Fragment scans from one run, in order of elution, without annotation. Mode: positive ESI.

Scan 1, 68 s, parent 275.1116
198.931:15.27; 216.941:20.53; 234.952:100.00; 235.953:10.60; 236.951:5.49; 252.963:31.79; 253.962:6.39; 259.112:5.54; 275.109:12.26

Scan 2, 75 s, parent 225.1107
84.962:15.04; 105.035:22.63; 126.055:13.42; 138.963:11.79; 156.975:37.67; 174.986:100.00; 176.983:17.27; 179.003:10.64; 184.970:64.84; 197.014:13.76

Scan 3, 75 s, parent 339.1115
105.034:7.22; 163.076:7.72; 181.084:10.33; 183.099:19.90; 215.025:4.48; 229.036:4.82; 247.047:4.01; 290.900:5.25; 337.106:100.00; 339.108:8.49

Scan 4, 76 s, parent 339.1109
105.034:9.45; 139.039:4.11; 163.077:7.14; 181.084:10.41; 183.099:11.93; 215.022:7.32; 337.106:100.00; 339.112:7.17

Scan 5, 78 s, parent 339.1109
105.035:8.31; 163.075:12.96; 181.084:7.35; 183.100:16.87; 215.023:6.17; 296.921:5.58; 337.104:100.00

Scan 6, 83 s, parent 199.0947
105.038:11.91; 125.005:13.06; 138.965:22.52; 140.962:13.92; 156.972:26.29; 158.971:41.97; 174.983:100.00; 175.971:13.96; 176.981:82.52; 194.992:30.96

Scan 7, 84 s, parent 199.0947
105.034:14.54; 106.993:13.00; 138.963:15.64; 140.961:20.41; 156.973:34.28; 158.971:31.05; 174.984:100.00; 176.981:74.95; 194.991:31.71; 197.015:14.21

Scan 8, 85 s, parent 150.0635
77.040:20.68; 95.049:19.53; 105.035:100.00; 133.027:4.91; 137.065:7.15; 142.985:6.73; 143.040:15.77

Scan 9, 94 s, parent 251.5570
123.044:6.58; 139.039:17.96; 174.984:7.87; 198.932:7.26; 215.023:5.87; 216.940:9.78; 227.026:5.84; 234.952:100.00; 235.954:7.10; 245.032:8.36

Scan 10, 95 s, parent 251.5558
128.987:8.66; 139.040:18.80; 174.984:9.94; 197.011:8.96; 198.932:9.13; 215.024:8.15; 216.942:22.24; 234.952:100.00; 235.951:9.16; 245.032:7.58

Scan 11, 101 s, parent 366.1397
105.033:29.72; 181.038:23.24; 189.044:18.31; 207.049:28.35; 215.024:19.10; 233.070:24.42; 251.081:30.12; 277.098:26.97; 321.123:17.73; 366.141:100.00

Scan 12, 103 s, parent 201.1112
125.002:10.51; 138.964:10.94; 140.960:17.57; 156.979:11.02; 158.970:31.54; 174.985:38.31; 176.982:100.00; 177.984:11.80; 184.969:10.73; 194.991:37.01

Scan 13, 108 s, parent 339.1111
105.034:11.76; 163.075:9.75; 295.918:4.08; 308.907:4.31; 337.106:100.00

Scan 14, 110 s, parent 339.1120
105.034:11.30; 163.078:5.40; 217.041:4.76; 305.026:5.55; 313.931:4.73; 337.052:4.07; 337.105:100.00; 339.110:6.03

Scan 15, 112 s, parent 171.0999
68.999:15.95; 81.034:10.50; 84.961:7.71; 88.953:5.63; 111.008:100.00; 111.044:6.56; 112.011:7.49; 124.016:8.73; 126.031:35.91; 141.055:31.79

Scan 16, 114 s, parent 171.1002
68.998:19.14; 84.962:9.75; 111.008:100.00; 112.014:7.48; 126.032:39.70; 134.944:8.77; 141.056:34.35; 142.061:6.87; 142.991:6.75; 152.953:11.22

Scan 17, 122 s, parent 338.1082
197.012:14.66; 276.907:25.31; 290.900:17.05; 294.917:93.65; 296.923:14.66; 308.906:18.24; 312.928:56.60; 317.939:14.79; 331.219:13.46; 338.110:100.00

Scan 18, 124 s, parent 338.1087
105.034:13.35; 199.027:8.91; 215.020:18.32; 221.070:9.84; 276.907:15.53; 290.897:15.63; 294.919:63.67; 308.908:20.91; 312.929:44.82; 338.108:100.00

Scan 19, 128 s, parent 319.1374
102.093:9.25; 103.095:8.95; 149.059:11.26; 150.064:8.84; 199.026:8.33; 233.070:7.15; 248.939:8.23; 261.130:20.36; 303.142:31.88; 319.137:100.00

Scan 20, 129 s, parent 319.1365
102.091:10.64; 105.035:17.43; 149.059:19.64; 150.065:9.62; 151.067:9.39; 217.036:9.00; 259.049:9.91; 261.131:40.41; 303.140:41.87; 319.137:100.00

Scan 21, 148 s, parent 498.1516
133.051:5.60; 153.055:22.33; 154.063:6.73; 185.082:100.00; 186.085:9.19; 209.080:8.42; 268.071:7.46; 317.083:9.12; 337.105:7.37; 403.093:6.56

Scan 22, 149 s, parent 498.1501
153.056:17.31; 170.057:7.29; 185.082:100.00; 186.084:11.20; 209.081:7.64; 227.092:8.37; 251.126:7.48; 268.072:6.81; 317.085:8.22; 403.090:8.22

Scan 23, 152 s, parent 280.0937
92.051:35.06; 108.045:57.32; 110.061:6.26; 122.072:6.97; 124.088:100.00; 125.090:8.94; 156.012:43.99; 186.034:14.44; 204.045:55.91; 213.114:18.05

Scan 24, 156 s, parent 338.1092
108.047:21.88; 181.053:16.89; 183.076:43.45; 215.023:22.77; 217.077:26.99; 243.053:15.53; 276.914:16.74; 294.920:81.42; 312.930:42.67; 338.107:100.00

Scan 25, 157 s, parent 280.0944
92.051:38.06; 108.045:57.52; 110.061:5.65; 122.072:7.81; 124.088:100.00; 125.090:7.74; 156.012:44.17; 186.034:14.33; 204.044:52.73; 213.114:17.97

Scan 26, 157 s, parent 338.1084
215.023:35.25; 217.076:60.44; 258.962:21.36; 261.066:32.61; 294.918:59.93; 301.077:20.86; 308.905:22.85; 312.928:46.20; 317.936:21.03; 338.110:100.00

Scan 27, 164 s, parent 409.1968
106.029:7.54; 109.030:6.74; 124.040:14.44; 268.080:5.35; 391.193:84.67; 392.197:18.93; 407.190:48.93; 409.197:100.00

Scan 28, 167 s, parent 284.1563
84.961:9.24; 105.036:7.83; 167.071:23.36; 215.060:8.96; 233.069:20.61; 244.938:8.59; 265.142:100.00; 266.147:13.95; 282.140:7.74; 284.156:40.74

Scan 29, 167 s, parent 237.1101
105.034:26.37; 126.054:18.01; 131.004:10.31; 197.012:8.70; 198.931:18.01; 215.025:14.29; 215.055:10.59; 216.942:25.90; 234.953:100.00; 237.109:8.97

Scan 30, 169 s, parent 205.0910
100.992:39.26; 119.003:57.57; 139.053:48.90; 145.017:33.35; 161.066:57.62; 163.029:100.00; 174.986:37.04; 181.038:58.11; 183.079:28.88; 189.045:34.08

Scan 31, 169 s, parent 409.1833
349.185:22.56; 407.190:100.00; 409.185:22.91

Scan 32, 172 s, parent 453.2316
149.059:4.36; 251.127:3.40; 391.197:5.12; 435.221:64.65; 436.225:17.02; 437.228:2.94; 451.215:47.00; 453.232:100.00

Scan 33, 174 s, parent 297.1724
137.061:6.71; 181.051:16.82; 215.021:14.76; 233.165:11.61; 258.963:8.12; 261.161:18.30; 279.171:28.61; 295.120:8.47; 295.153:13.92; 297.169:100.00

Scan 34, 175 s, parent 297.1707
123.117:8.11; 181.049:16.15; 197.016:16.19; 203.063:7.58; 215.022:16.85; 233.166:16.53; 251.177:7.68; 261.162:27.59; 279.169:30.05; 297.170:100.00

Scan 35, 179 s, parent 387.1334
195.034:9.60; 213.044:38.67; 231.055:100.00; 232.058:7.54; 249.065:81.40; 250.069:6.85; 387.134:4.47

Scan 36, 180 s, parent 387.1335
195.034:9.90; 213.044:40.28; 231.055:100.00; 232.058:7.65; 249.065:79.10; 250.069:6.32; 387.133:4.05

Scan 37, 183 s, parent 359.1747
105.036:4.92; 163.076:4.93; 181.055:7.82; 199.065:33.20; 215.059:8.97; 217.076:81.45; 218.079:8.06; 233.071:14.04; 235.086:100.00; 236.089:8.71

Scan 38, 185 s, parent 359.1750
137.061:6.13; 161.060:6.70; 163.076:6.64; 181.055:7.84; 199.065:33.01; 215.059:10.88; 217.076:81.84; 233.070:17.31; 235.086:100.00; 236.090:7.97

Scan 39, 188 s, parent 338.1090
98.977:25.03; 105.034:18.82; 158.995:17.06; 167.072:52.65; 181.051:48.21; 233.075:20.38; 234.088:24.72; 294.921:25.85; 312.930:24.62; 338.108:100.00

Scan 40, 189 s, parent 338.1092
98.977:21.94; 167.071:34.61; 181.051:69.40; 215.027:26.37; 233.072:26.22; 234.090:45.35; 294.918:34.32; 312.929:29.32; 319.199:21.80; 338.109:100.00

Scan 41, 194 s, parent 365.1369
109.065:9.04; 167.071:34.79; 181.047:14.37; 247.083:11.64; 249.108:9.63; 251.091:9.10; 349.166:8.65; 349.199:9.04; 363.184:11.90; 365.139:100.00

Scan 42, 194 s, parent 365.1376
105.033:10.61; 167.070:41.53; 181.050:16.76; 215.024:10.61; 229.079:9.89; 249.114:9.36; 349.199:9.82; 351.211:10.74; 363.184:11.00; 365.138:100.00

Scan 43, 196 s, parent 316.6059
98.976:15.76; 105.035:40.80; 116.987:6.93; 149.061:100.00; 150.065:12.82; 159.082:10.21; 167.071:13.72; 181.051:11.97; 187.074:8.09; 249.113:14.81

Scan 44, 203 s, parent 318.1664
105.035:71.83; 149.060:98.29; 150.064:97.02; 181.050:100.00; 207.055:33.94; 237.030:39.87; 245.071:45.21; 261.042:29.76; 263.082:29.27; 315.658:29.35

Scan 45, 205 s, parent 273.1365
142.066:32.06; 151.071:100.00; 160.076:58.06; 185.050:19.89; 203.059:35.42; 221.069:15.59; 227.060:19.89; 234.953:22.79; 245.071:42.38; 263.084:22.45

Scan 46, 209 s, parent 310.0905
167.072:14.32; 189.045:13.76; 209.050:8.96; 227.061:51.37; 245.071:100.00; 246.074:11.61; 263.081:58.30; 291.048:15.14; 307.154:10.04; 308.156:38.48

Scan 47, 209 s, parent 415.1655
189.045:4.28; 209.049:7.97; 227.060:34.89; 245.071:94.82; 246.074:10.55; 263.082:100.00; 264.085:10.82; 281.093:5.89; 415.165:7.86

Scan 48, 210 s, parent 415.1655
189.045:5.25; 209.050:8.48; 227.060:40.43; 228.063:4.13; 245.071:100.00; 246.074:10.99; 263.081:94.63; 264.085:10.53; 281.093:5.36; 415.166:6.29

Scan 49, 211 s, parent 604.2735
227.060:9.27; 245.071:29.25; 263.081:51.37; 264.085:5.13; 415.166:100.00; 416.169:19.21; 417.170:4.07; 433.176:4.32

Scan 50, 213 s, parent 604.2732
227.060:9.69; 245.071:33.28; 263.081:64.75; 264.085:5.93; 281.091:4.16; 415.165:100.00; 416.169:19.56; 433.175:4.33

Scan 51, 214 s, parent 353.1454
98.976:23.06; 107.050:100.00; 158.997:29.08; 177.008:24.13; 207.034:19.74; 225.044:18.99; 268.097:15.88; 291.092:27.86; 351.179:28.15; 351.216:23.74

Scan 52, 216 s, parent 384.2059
89.061:18.14; 98.976:12.50; 107.051:66.55; 158.998:21.56; 177.007:22.71; 207.034:12.62; 268.099:14.54; 291.089:12.48; 382.228:14.72; 384.207:100.00

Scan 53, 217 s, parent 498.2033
107.050:100.00; 133.066:19.70; 177.009:12.24; 187.114:21.74; 229.087:27.56; 268.095:36.38; 281.154:15.26; 283.150:15.39; 355.121:11.36; 495.266:17.43

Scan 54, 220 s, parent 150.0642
77.041:21.53; 95.050:24.29; 105.036:100.00; 106.040:9.14

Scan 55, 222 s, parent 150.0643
77.041:21.64; 95.050:25.66; 105.036:100.00; 106.039:8.86

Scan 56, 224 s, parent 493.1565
151.041:11.02; 181.051:100.00; 182.054:13.26; 185.083:16.00; 197.013:17.43; 215.024:25.12; 267.056:32.47; 281.139:12.94; 285.066:42.80; 388.112:16.58

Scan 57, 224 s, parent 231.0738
77.040:10.17; 95.050:12.19; 105.035:71.97; 106.039:8.69; 149.061:13.22; 160.992:24.35; 179.003:48.39; 197.014:80.62; 215.024:100.00; 216.027:11.54

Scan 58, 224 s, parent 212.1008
77.041:6.77; 95.051:9.48; 105.035:100.00; 106.039:10.85; 149.061:41.82; 150.064:5.45

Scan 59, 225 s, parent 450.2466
89.061:6.76; 133.087:5.69; 177.114:4.40; 233.076:6.88; 240.113:3.14; 425.225:3.41; 447.238:24.69; 447.739:16.49; 448.242:4.16; 450.246:100.00

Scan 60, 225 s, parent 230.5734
95.050:11.96; 105.035:100.00; 149.061:47.31; 150.064:12.99; 160.993:14.32; 179.004:18.18; 197.013:32.01; 199.066:9.56; 215.024:56.10; 217.078:11.21

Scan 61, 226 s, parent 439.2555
89.061:6.50; 133.087:6.31; 181.051:4.41; 231.101:12.82; 233.079:100.00; 234.082:4.93; 247.085:4.02; 301.098:8.90; 437.252:17.83

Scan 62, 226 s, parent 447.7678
89.062:58.30; 133.087:63.67; 177.113:52.44; 233.078:100.00; 234.081:37.62; 235.084:36.77; 247.088:29.90; 251.081:40.11; 277.099:45.07; 425.225:29.99

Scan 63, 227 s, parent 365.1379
181.048:17.23; 251.127:100.00; 293.137:19.36; 301.098:22.55; 309.169:16.40; 319.079:27.27; 347.077:18.34; 349.200:86.84; 363.181:37.48; 365.140:69.15

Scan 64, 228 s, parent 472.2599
89.061:5.52; 133.087:6.79; 233.079:9.30; 261.108:5.45; 265.144:6.17; 277.098:4.65; 469.251:21.50; 469.754:13.27; 470.253:5.65; 472.260:100.00

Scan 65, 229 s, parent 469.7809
89.062:25.37; 133.088:36.57; 209.073:16.72; 233.077:30.52; 261.111:37.87; 275.082:21.88; 344.173:24.10; 345.181:31.05; 467.263:100.00; 468.266:29.79

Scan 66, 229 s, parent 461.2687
133.087:15.86; 233.080:100.00; 234.080:12.50; 245.070:12.21; 249.147:21.88; 251.164:29.25; 261.106:13.65; 263.082:16.53; 275.081:14.11; 399.075:12.98

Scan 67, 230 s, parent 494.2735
89.062:2.83; 133.087:3.96; 144.079:1.90; 177.113:3.60; 277.096:1.45; 469.253:1.49; 491.265:13.98; 491.767:8.86; 492.267:4.16; 494.273:100.00

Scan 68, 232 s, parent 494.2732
89.061:5.83; 133.088:6.98; 215.022:4.01; 233.079:4.62; 267.158:4.29; 385.050:3.59; 491.265:16.76; 491.761:6.56; 492.269:3.58; 494.275:100.00

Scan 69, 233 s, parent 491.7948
133.087:49.32; 177.113:36.25; 233.080:57.03; 263.126:32.64; 265.139:32.98; 293.154:54.44; 303.142:77.83; 474.362:55.32; 489.267:100.00; 490.268:42.94

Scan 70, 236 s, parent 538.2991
89.062:3.94; 133.087:4.31; 144.079:2.74; 166.091:2.60; 177.114:2.61; 337.107:2.51; 535.291:11.20; 535.792:5.17; 536.291:2.80; 538.300:100.00

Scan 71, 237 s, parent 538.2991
89.061:6.93; 133.088:9.58; 144.079:3.44; 233.080:2.95; 277.097:5.09; 337.109:10.86; 535.291:14.26; 535.795:3.94; 536.292:4.17; 538.301:100.00

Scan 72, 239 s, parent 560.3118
89.061:5.13; 133.087:8.06; 177.112:2.64; 249.148:3.62; 337.106:22.58; 338.111:3.76; 557.303:9.55; 557.809:4.91; 558.308:4.63; 560.313:100.00

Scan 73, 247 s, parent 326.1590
126.092:19.23; 254.069:9.77; 257.105:15.58; 283.087:12.14; 288.197:16.81; 301.099:22.23; 306.204:9.40; 307.194:10.36; 323.184:33.18; 324.189:100.00

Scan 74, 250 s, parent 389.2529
189.107:1.23; 217.083:2.17; 227.128:1.48; 233.073:1.00; 233.097:1.51; 235.095:1.46; 247.089:1.98; 387.235:1.91; 387.276:1.94; 389.253:100.00

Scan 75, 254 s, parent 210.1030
95.050:11.75; 105.035:100.00; 115.008:15.17; 149.061:61.43; 156.975:14.23; 174.989:26.49; 183.069:11.57; 184.971:13.98; 185.085:10.34; 203.097:18.55

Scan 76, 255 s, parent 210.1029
77.040:9.51; 84.962:12.49; 95.052:13.23; 105.035:100.00; 106.039:13.59; 149.062:43.21; 150.065:9.75; 156.975:16.39; 174.986:42.19; 184.970:9.40

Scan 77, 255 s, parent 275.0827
93.072:6.16; 105.035:6.21; 151.126:11.10; 152.132:7.65; 215.023:6.70; 216.942:14.31; 234.953:100.00; 235.952:12.49; 247.087:8.26; 252.963:19.32

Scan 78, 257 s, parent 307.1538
123.072:10.84; 136.077:15.14; 180.102:10.16; 217.076:10.28; 262.217:24.00; 290.214:100.00; 291.217:21.12; 305.177:11.46; 305.226:8.25; 307.153:71.00

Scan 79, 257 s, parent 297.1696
179.005:20.45; 197.014:34.72; 209.071:23.58; 209.116:14.90; 215.024:58.20; 229.074:16.77; 277.228:100.00; 278.234:16.30; 295.190:36.79; 295.240:86.08

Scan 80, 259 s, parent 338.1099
105.034:5.65; 179.003:5.09; 197.015:5.05; 215.024:9.91; 290.211:5.81; 294.921:5.12; 335.185:39.84; 336.141:5.03; 336.188:100.00; 338.109:17.29

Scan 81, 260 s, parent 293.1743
125.060:11.77; 197.015:12.08; 203.061:10.76; 215.024:21.50; 221.071:15.17; 249.234:13.56; 274.219:11.16; 277.229:100.00; 291.156:10.97; 293.174:37.96

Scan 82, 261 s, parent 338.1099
167.071:11.68; 215.023:8.98; 225.081:7.80; 255.091:18.52; 273.104:34.28; 291.114:31.13; 312.930:11.14; 335.185:47.97; 336.189:100.00; 338.109:24.58

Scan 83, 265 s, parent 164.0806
77.041:23.99; 84.960:6.69; 95.050:39.75; 105.037:100.00; 106.038:6.51; 106.049:5.82

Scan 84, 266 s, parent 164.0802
77.041:16.74; 84.960:4.63; 95.051:24.15; 105.036:100.00; 106.040:8.80

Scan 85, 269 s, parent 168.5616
56.968:8.81; 77.041:17.54; 84.961:31.52; 95.051:21.01; 105.037:100.00; 106.037:7.30; 115.008:6.40; 131.003:11.72; 133.018:19.98; 151.029:9.32

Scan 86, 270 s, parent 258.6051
105.035:74.17; 106.039:6.30; 160.993:23.83; 163.077:18.27; 179.003:48.05; 197.014:79.88; 198.018:5.82; 211.030:7.06; 215.024:100.00; 216.028:9.11

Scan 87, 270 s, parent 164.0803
77.040:20.25; 95.051:25.32; 105.037:100.00; 106.041:10.12

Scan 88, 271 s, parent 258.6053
105.035:82.08; 106.039:6.84; 160.993:21.14; 163.077:16.78; 179.003:53.81; 197.014:74.27; 198.018:7.95; 211.030:7.12; 215.025:100.00; 216.027:8.06

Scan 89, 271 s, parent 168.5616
77.040:22.88; 84.961:28.32; 95.050:32.40; 105.036:100.00; 106.038:9.67; 112.990:7.15; 115.008:18.87; 131.003:14.17; 133.018:11.69; 151.030:11.18

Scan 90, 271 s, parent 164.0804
77.041:24.06; 95.051:26.07; 105.037:100.00; 106.040:8.61

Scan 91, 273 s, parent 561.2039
179.004:11.42; 197.014:18.35; 215.024:28.44; 261.112:6.96; 295.088:35.30; 313.098:40.89; 323.083:100.00; 324.086:17.69; 341.093:62.21; 342.096:9.20

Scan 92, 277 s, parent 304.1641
105.035:30.71; 160.993:21.45; 179.003:46.07; 197.014:67.63; 215.024:100.00; 231.092:23.12; 247.087:23.65; 251.097:15.59; 269.109:57.71; 287.119:65.67

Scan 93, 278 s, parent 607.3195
261.112:4.16; 269.109:6.90; 287.119:9.35; 351.187:10.88; 366.143:4.70; 369.198:45.17; 370.202:10.36; 387.208:100.00; 388.212:21.25; 607.320:5.95

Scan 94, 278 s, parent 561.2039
179.004:11.49; 197.014:25.46; 215.024:32.79; 261.112:28.49; 295.088:44.80; 313.098:52.20; 323.083:100.00; 323.185:13.73; 324.086:18.21; 341.093:64.65

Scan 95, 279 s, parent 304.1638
105.036:34.96; 160.993:20.51; 179.003:48.71; 191.060:17.64; 197.014:66.50; 215.024:100.00; 231.092:25.24; 247.087:25.71; 269.109:61.04; 287.119:63.67

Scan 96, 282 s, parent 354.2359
119.088:18.48; 203.060:24.66; 215.062:22.36; 247.088:31.05; 283.125:18.48; 289.228:35.15; 307.239:94.52; 308.242:22.83; 352.218:70.55; 354.233:100.00

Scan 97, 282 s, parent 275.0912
157.086:9.67; 198.932:8.23; 199.068:7.49; 216.940:12.60; 234.954:100.00; 235.951:7.39; 237.100:8.45; 241.077:7.12; 252.963:26.20; 275.089:17.32

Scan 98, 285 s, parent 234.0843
105.036:39.60; 149.014:27.42; 153.025:39.48; 171.035:57.91; 189.045:80.91; 197.013:49.83; 207.053:25.24; 209.052:29.35; 215.024:53.91; 227.061:100.00

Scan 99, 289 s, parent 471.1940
227.061:31.40; 233.081:16.06; 245.072:92.87; 261.112:45.73; 263.083:100.00; 283.089:13.64; 301.098:87.55; 302.101:13.54; 319.109:39.16; 471.194:99.17

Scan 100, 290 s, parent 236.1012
105.035:29.08; 149.014:16.56; 153.023:26.25; 171.035:49.49; 183.035:17.57; 189.045:75.83; 201.045:28.34; 207.056:17.69; 209.051:40.60; 227.061:100.00

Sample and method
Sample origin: Homo sapiens
MS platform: impact
Extract: methanol-water (1:1)
Material: feces
Method: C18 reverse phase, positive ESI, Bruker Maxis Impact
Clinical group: healthy
Dataset: SEED Grants - - Fecal
